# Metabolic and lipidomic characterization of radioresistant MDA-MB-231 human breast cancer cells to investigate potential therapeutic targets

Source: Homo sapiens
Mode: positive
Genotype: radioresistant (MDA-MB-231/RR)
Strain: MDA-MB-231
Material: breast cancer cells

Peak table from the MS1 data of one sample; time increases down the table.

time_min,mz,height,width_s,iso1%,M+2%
1.45,985.3,2.8e4,10,-,-
1.45,611.9,2.7e4,9,-,-
1.45,822.6,2.3e4,3,-,-
1.45,625.7,2.1e4,3,-,-
1.45,626.5,2.1e4,13,-,-
1.45,629.1,2.0e4,5,-,-
1.45,613.0,2.6e4,11,-,-
1.45,640.1,2.2e4,3,-,-
1.45,628.3,1.8e4,2,59,-
1.46,733.5,3.5e4,4,-,-
1.46,721.3,3.4e4,5,39,-
1.46,1035.5,3.1e4,4,-,-
1.46,774.0,2.4e4,2,-,-
1.46,985.7,2.3e4,2,-,-
1.46,735.7,2.0e4,1,-,-
1.46,777.4,1.9e4,3,-,-
1.46,805.1,3.0e4,5,-,-
1.46,986.2,2.4e4,2,-,-
1.46,780.5,1.9e4,7,-,-
1.46,590.4,1.9e4,2,-,-
1.46,621.3,1.8e4,2,-,-
1.46,816.7,3.1e4,13,-,-
1.46,606.6,2.1e4,4,-,-
1.46,809.6,2.0e4,14,-,-
1.47,609.6,2.2e4,2,-,-
1.47,831.7,2.1e4,8,-,-
1.47,643.8,2.0e4,1,-,-
1.47,1015.3,1.9e4,3,-,-
1.47,775.7,2.2e4,4,-,-
1.47,1156.3,2.1e4,1,-,-
1.47,704.5,1.9e4,5,-,-
1.47,626.1,1.8e4,4,-,-
1.47,578.5,3.5e4,2,-,-
1.47,610.1,3.4e4,2,-,-
1.47,562.9,3.2e4,3,-,-
1.47,826.4,2.1e4,5,-,-
1.47,1169.2,1.9e4,6,-,-
1.47,986.5,2.5e4,5,78,-
1.47,719.6,1.9e4,4,-,-
1.47,813.6,1.8e4,2,-,-
